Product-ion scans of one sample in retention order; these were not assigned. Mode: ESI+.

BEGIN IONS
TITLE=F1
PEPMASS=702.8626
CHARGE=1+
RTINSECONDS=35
90.977 56
158.964 64
226.951 100
362.926 13
END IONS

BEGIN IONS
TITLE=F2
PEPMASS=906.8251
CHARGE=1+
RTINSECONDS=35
90.977 53
158.964 68
226.951 100
362.926 14
430.917 11
END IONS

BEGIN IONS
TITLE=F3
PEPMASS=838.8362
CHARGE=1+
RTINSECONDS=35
90.977 51
158.964 64
226.951 100
294.939 5
362.925 15
430.913 10
END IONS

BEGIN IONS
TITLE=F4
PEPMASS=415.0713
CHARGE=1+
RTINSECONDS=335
119.086 51
279.096 100
END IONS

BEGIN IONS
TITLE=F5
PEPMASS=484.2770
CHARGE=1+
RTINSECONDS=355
124.938 7
167.980 44
423.224 100
441.234 5
484.277 37
END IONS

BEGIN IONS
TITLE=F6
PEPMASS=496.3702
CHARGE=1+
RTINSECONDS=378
86.097 11
104.107 100
125.000 6
184.073 9
409.292 19
496.370 15
END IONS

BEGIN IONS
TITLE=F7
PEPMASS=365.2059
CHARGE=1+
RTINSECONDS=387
146.897 3
173.055 13
247.957 3
305.248 4
310.106 3
322.944 3
347.196 14
347.258 14
365.206 100
END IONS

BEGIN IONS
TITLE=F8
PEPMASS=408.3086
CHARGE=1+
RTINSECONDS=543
81.019 83
94.027 27
98.950 6
108.042 6
136.074 12
150.089 16
164.105 12
178.121 17
192.136 12
206.152 10
208.865 6
221.175 19
248.162 9
250.177 100
266.172 21
310.109 11
314.126 6
406.303 6
END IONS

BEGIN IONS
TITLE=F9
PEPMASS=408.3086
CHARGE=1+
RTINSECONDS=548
81.019 100
94.027 32
108.042 10
122.057 9
136.073 19
150.089 16
164.105 22
178.121 20
192.136 13
206.152 10
221.175 25
242.730 6
250.178 86
266.171 17
310.133 7
330.038 6
351.353 7
375.033 6
END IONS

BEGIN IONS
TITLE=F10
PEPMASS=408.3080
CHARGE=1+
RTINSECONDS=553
81.019 91
94.026 32
108.042 8
136.074 14
150.089 15
164.105 19
170.154 5
178.121 18
192.137 17
206.153 22
221.175 27
236.163 8
248.163 8
250.177 100
250.203 5
266.173 23
310.098 6
366.754 6
END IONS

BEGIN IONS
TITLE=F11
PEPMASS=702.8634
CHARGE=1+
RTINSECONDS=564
90.977 51
158.964 68
226.951 100
226.972 6
310.142 4
362.929 15
END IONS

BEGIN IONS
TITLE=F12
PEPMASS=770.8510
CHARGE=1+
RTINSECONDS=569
90.977 63
158.964 65
219.042 4
226.951 100
294.939 5
310.142 8
362.926 12
END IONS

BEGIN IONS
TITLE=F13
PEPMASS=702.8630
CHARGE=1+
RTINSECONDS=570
90.977 47
158.964 57
226.929 5
226.951 100
362.924 12
END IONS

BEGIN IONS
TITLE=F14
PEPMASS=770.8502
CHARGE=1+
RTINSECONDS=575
90.977 55
158.964 63
226.951 100
362.925 12
430.913 5
END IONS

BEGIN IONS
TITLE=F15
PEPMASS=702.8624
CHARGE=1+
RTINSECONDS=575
90.977 57
158.964 66
226.951 100
362.927 13
END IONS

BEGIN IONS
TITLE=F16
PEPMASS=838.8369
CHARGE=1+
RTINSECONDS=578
90.977 47
158.964 71
226.928 6
226.951 100
294.939 5
362.926 17
430.913 10
END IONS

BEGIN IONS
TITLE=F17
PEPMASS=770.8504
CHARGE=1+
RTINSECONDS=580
90.977 53
158.964 60
226.951 100
362.926 13
430.914 5
END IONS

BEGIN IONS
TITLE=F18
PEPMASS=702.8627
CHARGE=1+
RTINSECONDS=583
90.977 53
158.964 67
226.951 100
362.926 14
END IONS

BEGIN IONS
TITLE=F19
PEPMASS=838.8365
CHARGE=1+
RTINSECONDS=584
90.977 46
158.964 56
226.951 100
362.926 14
430.912 8
END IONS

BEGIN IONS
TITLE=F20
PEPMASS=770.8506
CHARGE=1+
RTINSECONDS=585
90.977 53
158.964 70
226.951 100
362.926 14
END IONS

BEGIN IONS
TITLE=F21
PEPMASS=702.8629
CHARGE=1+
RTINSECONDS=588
90.977 55
158.964 71
226.951 100
362.926 12
END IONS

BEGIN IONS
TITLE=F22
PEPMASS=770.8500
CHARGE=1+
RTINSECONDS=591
90.977 52
158.964 66
226.951 100
362.927 9
END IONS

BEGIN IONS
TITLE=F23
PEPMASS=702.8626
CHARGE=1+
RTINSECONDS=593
90.977 54
158.964 65
226.951 100
362.926 14
END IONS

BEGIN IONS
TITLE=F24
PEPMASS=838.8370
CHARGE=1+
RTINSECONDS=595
90.977 57
158.964 71
226.951 100
362.926 16
430.913 8
END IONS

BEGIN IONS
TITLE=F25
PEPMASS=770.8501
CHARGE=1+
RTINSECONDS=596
90.977 53
158.964 62
226.951 100
362.926 13
430.914 5
END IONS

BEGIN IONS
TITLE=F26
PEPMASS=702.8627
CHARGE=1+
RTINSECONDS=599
90.977 52
158.964 65
226.951 100
362.926 11
END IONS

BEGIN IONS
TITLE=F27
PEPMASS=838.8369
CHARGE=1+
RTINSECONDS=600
90.977 49
158.964 63
226.951 100
294.939 5
362.927 18
430.914 9
END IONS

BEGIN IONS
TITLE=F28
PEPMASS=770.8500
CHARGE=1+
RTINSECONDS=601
90.977 57
158.964 62
226.951 100
362.925 14
430.915 5
END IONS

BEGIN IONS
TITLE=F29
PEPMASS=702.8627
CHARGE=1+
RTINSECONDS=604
90.977 55
158.964 70
226.951 100
362.926 14
END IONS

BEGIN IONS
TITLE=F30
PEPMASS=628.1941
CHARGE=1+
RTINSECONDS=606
91.058 23
149.045 10
167.056 7
223.063 53
225.043 29
227.022 8
268.978 14
281.051 11
285.009 56
299.061 33
341.019 5
355.069 100
359.028 17
371.101 19
429.088 10
END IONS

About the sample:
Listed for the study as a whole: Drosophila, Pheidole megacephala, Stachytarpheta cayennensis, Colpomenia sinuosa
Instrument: Q Exactive
Preparation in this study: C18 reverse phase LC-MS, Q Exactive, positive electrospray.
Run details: latitude and longitude as deposited: 21.64 N, 158.07 W; method: C18 reverse phase, positive mode, Q Exactive; extract: methanol-water (4:1); material: insect
Study: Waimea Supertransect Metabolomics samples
